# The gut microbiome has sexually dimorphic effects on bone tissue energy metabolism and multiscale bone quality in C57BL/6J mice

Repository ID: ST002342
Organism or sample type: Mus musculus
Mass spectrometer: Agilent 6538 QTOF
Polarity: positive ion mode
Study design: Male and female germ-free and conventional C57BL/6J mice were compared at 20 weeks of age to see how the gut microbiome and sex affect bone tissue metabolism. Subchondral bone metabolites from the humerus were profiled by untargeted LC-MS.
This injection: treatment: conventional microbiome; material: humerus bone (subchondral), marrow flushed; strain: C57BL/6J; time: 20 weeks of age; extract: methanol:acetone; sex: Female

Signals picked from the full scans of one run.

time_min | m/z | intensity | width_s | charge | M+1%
16.94 | 288.918 | 1.0e3 | 7 | - | -
16.96 | 158.976 | 2.1e3 | 19 | - | -
16.96 | 258.247 | 1.1e3 | 11 | - | -
16.99 | 193.928 | 2.3e3 | 27 | - | -
16.99 | 106.062 | 1.5e3 | 302 | - | -
16.99 | 193.972 | 1.4e3 | 19 | - | -
16.99 | 236.851 | 1.0e3 | 16 | - | -
16.99 | 104.051 | 1.0e3 | 8 | - | -
17.01 | 137.106 | 1.7e3 | 14 | - | -
17.01 | 193.904 | 1.2e3 | 11 | - | -
17.03 | 130.084 | 9.9e2 | 12 | - | -
17.03 | 321.236 | 8.8e2 | 15 | - | -
17.05 | 102.937 | 1.6e3 | 8 | - | -
17.05 | 149.914 | 1.1e3 | 15 | - | -
17.08 | 217.103 | 3.9e3 | 31 | - | -
17.10 | 120.968 | 4.6e3 | 8 | - | -
17.10 | 132.063 | 2.1e3 | 87 | - | -
17.10 | 245.127 | 1.4e3 | 23 | - | -
17.10 | 111.940 | 1.4e3 | 16 | - | -
17.10 | 243.936 | 1.2e3 | 48 | - | -
17.12 | 114.955 | 2.1e3 | 15 | - | -
17.12 | 193.991 | 1.5e3 | 65 | - | -
17.14 | 134.887 | 2.5e3 | 10 | - | -
17.14 | 177.955 | 1.2e3 | 15 | - | -
17.14 | 259.125 | 1.2e3 | 10 | - | -
17.17 | 110.056 | 1.5e3 | 18 | - | -
17.17 | 246.900 | 1.1e3 | 26 | - | -
17.17 | 174.874 | 1.1e3 | 27 | - | -
17.17 | 267.119 | 1.1e3 | 11 | - | -
17.17 | 305.239 | 1.1e3 | 22 | - | -
17.19 | 120.964 | 4.0e3 | 16 | - | -
17.19 | 138.101 | 3.8e3 | 34 | - | -
17.19 | 126.124 | 2.8e3 | 11 | - | -
17.19 | 195.909 | 1.1e3 | 7 | - | -
17.21 | 126.997 | 1.0e3 | 10 | - | -
17.23 | 214.915 | 3.1e3 | 112 | - | -
17.23 | 183.971 | 1.9e3 | 53 | - | -
17.23 | 114.951 | 1.9e3 | 10 | - | -
17.23 | 143.995 | 1.8e3 | 33 | - | -
17.23 | 110.974 | 1.5e3 | 22 | - | -
17.23 | 158.959 | 1.3e3 | 42 | - | -
17.26 | 150.123 | 1.3e3 | 8 | - | -
17.26 | 138.961 | 1.2e3 | 40 | - | -
17.26 | 117.931 | 1.2e3 | 15 | - | -
17.26 | 100.074 | 1.1e3 | 14 | - | -
17.28 | 138.097 | 4.1e3 | 29 | - | -
17.28 | 100.928 | 3.0e3 | 37 | - | -
17.28 | 240.953 | 2.3e3 | 45 | - | -
17.28 | 215.119 | 1.3e3 | 14 | - | -
17.28 | 174.148 | 1.3e3 | 10 | - | -
17.28 | 162.123 | 1.0e3 | 10 | - | -
17.30 | 193.923 | 2.4e3 | 69 | - | -
17.30 | 102.940 | 1.9e3 | 22 | - | -
17.33 | 108.077 | 1.8e3 | 52 | - | -
17.33 | 120.949 | 1.8e3 | 22 | - | -
17.33 | 137.106 | 1.7e3 | 16 | - | -
17.33 | 316.794 | 1.2e3 | 35 | - | -
17.33 | 254.866 | 1.2e3 | 11 | - | -
17.33 | 176.926 | 9.6e2 | 14 | - | -
17.33 | 276.881 | 9.5e2 | 12 | - | -
17.35 | 126.062 | 1.9e3 | 12 | - | -
17.35 | 198.909 | 1.8e3 | 37 | - | -
17.35 | 289.155 | 1.4e3 | 132 | - | -
17.35 | 193.972 | 1.2e3 | 15 | - | -
17.37 | 381.291 | 1.4e3 | 12 | - | -
17.37 | 270.912 | 1.4e3 | 27 | - | -
17.37 | 104.051 | 8.3e2 | 14 | - | -
17.39 | 100.932 | 2.1e3 | 10 | - | -
17.39 | 102.951 | 1.5e3 | 89 | - | -
17.42 | 285.276 | 2.5e3 | 49 | - | -
17.42 | 267.113 | 1.1e3 | 15 | - | -
17.42 | 133.008 | 8.8e2 | 12 | - | -
17.44 | 134.940 | 1.6e3 | 25 | - | -
17.44 | 132.099 | 1.6e3 | 84 | - | -
17.44 | 231.905 | 1.6e3 | 30 | - | -
17.44 | 149.021 | 1.1e3 | 14 | - | -
17.44 | 239.158 | 9.8e2 | 11 | - | -
17.46 | 120.968 | 3.8e3 | 18 | - | -
17.46 | 244.915 | 3.3e3 | 253 | - | -
17.46 | 105.008 | 1.7e3 | 22 | - | -
17.46 | 160.176 | 1.3e3 | 16 | - | -
17.46 | 243.936 | 1.3e3 | 16 | - | -
17.46 | 305.154 | 1.2e3 | 11 | - | -
17.48 | 104.104 | 1.8e3 | 54 | - | -
17.48 | 176.986 | 1.0e3 | 18 | - | -
17.48 | 295.188 | 9.7e2 | 16 | - | -
17.51 | 301.134 | 1.8e3 | 157 | - | -
17.51 | 296.882 | 1.4e3 | 12 | - | -
17.51 | 134.988 | 1.3e3 | 30 | - | -
17.53 | 134.093 | 1.5e3 | 59 | - | -
17.55 | 114.088 | 1.3e3 | 11 | - | -
17.58 | 1221.975 | 1.8e3 | 125 | - | -
17.64 | 141.953 | 5.5e3 | 33 | - | -
17.64 | 193.928 | 2.4e3 | 19 | - | -
17.64 | 193.904 | 1.9e3 | 20 | - | -
17.64 | 105.008 | 1.4e3 | 11 | - | -
17.64 | 381.291 | 1.3e3 | 11 | - | -
17.67 | 110.970 | 1.9e3 | 11 | - | -
17.67 | 132.071 | 1.7e3 | 14 | - | -
17.67 | 245.133 | 1.4e3 | 44 | - | -
